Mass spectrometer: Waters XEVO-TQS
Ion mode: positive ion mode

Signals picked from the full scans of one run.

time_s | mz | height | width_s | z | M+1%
73 | 59.523 | 3.4e6 | 18 | - | -
73 | 111.207 | 3.3e6 | 13 | - | -
73 | 157.701 | 2.1e6 | 35 | - | -
73 | 135.991 | 1.9e6 | 16 | - | -
73 | 158.790 | 1.8e6 | 16 | - | -
73 | 108.966 | 1.7e6 | 26 | - | -
73 | 55.616 | 1.4e6 | 45 | - | -
73 | 294.802 | 1.3e6 | 7 | - | -
74 | 175.055 | 2.9e6 | 8 | - | -
74 | 69.578 | 2.3e6 | 16 | - | -
74 | 96.797 | 1.9e6 | 15 | - | -
74 | 109.158 | 1.8e6 | 53 | - | -
74 | 97.310 | 1.7e6 | 14 | - | -
74 | 95.324 | 1.6e6 | 22 | - | -
74 | 56.513 | 1.5e6 | 7 | - | -
74 | 58.499 | 1.5e6 | 28 | - | -
74 | 174.415 | 1.5e6 | 10 | - | -
74 | 112.296 | 1.4e6 | 6 | - | -
74 | 295.314 | 1.4e6 | 11 | - | -
74 | 131.508 | 1.2e6 | 10 | - | -
74 | 83.092 | 1.2e6 | 9 | - | -
74 | 199.006 | 1.1e6 | 7 | - | -
74 | 90.969 | 9.7e5 | 13 | - | -
75 | 155.331 | 2.4e6 | 10 | - | -
75 | 110.631 | 2.2e6 | 23 | - | -
75 | 142.139 | 1.9e6 | 17 | - | -
75 | 175.440 | 1.8e6 | 25 | - | -
75 | 174.223 | 1.8e6 | 19 | - | -
75 | 97.374 | 1.2e6 | 9 | - | -
76 | 133.173 | 2.3e6 | 14 | - | -
76 | 130.804 | 1.4e6 | 10 | - | -
76 | 176.785 | 1.2e6 | 7 | - | -
77 | 158.277 | 2.4e6 | 20 | - | -
77 | 174.735 | 1.8e6 | 10 | - | -
77 | 177.489 | 1.7e6 | 9 | - | -
77 | 108.901 | 1.7e6 | 5 | - | -
77 | 157.765 | 1.6e6 | 46 | - | -
77 | 96.669 | 1.1e6 | 9 | - | -
77 | 114.089 | 8.9e5 | 4 | - | -
78 | 85.013 | 2.2e6 | 12 | - | -
78 | 174.799 | 1.9e6 | 28 | - | -
78 | 95.196 | 1.8e6 | 82 | - | -
78 | 109.030 | 1.5e6 | 16 | - | -
78 | 178.962 | 9.9e5 | 7 | - | -
79 | 165.193 | 1.7e6 | 7 | - | -
79 | 80.914 | 1.7e6 | 15 | - | -
79 | 174.671 | 1.6e6 | 19 | - | -
79 | 94.812 | 1.4e6 | 13 | - | -
79 | 160.775 | 1.4e6 | 13 | - | -
79 | 80.786 | 1.2e6 | 5 | - | -
79 | 85.077 | 1.1e6 | 10 | - | -
80 | 71.948 | 1.7e6 | 69 | - | -
80 | 294.866 | 1.5e6 | 12 | - | -
80 | 86.102 | 1.5e6 | 6 | - | -
80 | 172.814 | 1.3e6 | 7 | - | -
81 | 98.206 | 2.9e6 | 14 | - | -
81 | 111.911 | 1.8e6 | 10 | - | -
81 | 197.149 | 1.7e6 | 19 | - | -
81 | 108.709 | 1.4e6 | 13 | - | -
81 | 100.064 | 1.2e6 | 11 | - | -
81 | 214.887 | 8.6e5 | 9 | - | -
82 | 295.250 | 2.5e6 | 14 | - | -
82 | 205.089 | 2.1e6 | 13 | - | -
82 | 136.888 | 2.1e6 | 32 | - | -
82 | 157.637 | 1.6e6 | 11 | - | -
82 | 80.722 | 1.6e6 | 7 | - | -
82 | 70.411 | 1.5e6 | 13 | - | -
82 | 57.282 | 1.4e6 | 7 | - | -
82 | 154.435 | 1.3e6 | 8 | - | -
83 | 55.809 | 2.9e6 | 27 | - | -
83 | 148.607 | 2.1e6 | 110 | - | -
83 | 174.095 | 1.9e6 | 16 | - | -
83 | 176.977 | 1.8e6 | 10 | - | -
83 | 161.031 | 1.8e6 | 19 | - | -
83 | 173.839 | 1.4e6 | 22 | - | -
83 | 170.253 | 1.4e6 | 6 | - | -
83 | 98.334 | 1.4e6 | 18 | - | -
83 | 109.862 | 1.2e6 | 8 | - | -
83 | 177.425 | 1.2e6 | 6 | - | -
84 | 98.078 | 2.6e6 | 11 | - | -
84 | 98.014 | 2.6e6 | 17 | - | -
84 | 96.989 | 1.7e6 | 19 | - | -
84 | 96.925 | 1.6e6 | 7 | - | -
84 | 121.198 | 1.6e6 | 16 | - | -
84 | 112.040 | 1.5e6 | 17 | - | -
84 | 83.668 | 1.5e6 | 18 | - | -
84 | 135.735 | 1.4e6 | 17 | - | -
84 | 294.738 | 1.4e6 | 16 | - | -
84 | 144.701 | 1.2e6 | 13 | - | -
84 | 87.831 | 1.1e6 | 14 | - | -
85 | 195.612 | 2.3e6 | 9 | - | -
85 | 195.548 | 2.2e6 | 20 | - | -
85 | 94.748 | 2.1e6 | 26 | - | -
85 | 96.669 | 2.0e6 | 5 | - | -
85 | 131.957 | 1.9e6 | 12 | - | -
85 | 97.950 | 1.5e6 | 8 | - | -
85 | 195.484 | 1.3e6 | 12 | - | -
85 | 103.842 | 1.1e6 | 12 | - | -
86 | 155.395 | 2.2e6 | 26 | - | -
86 | 97.118 | 2.0e6 | 29 | - | -
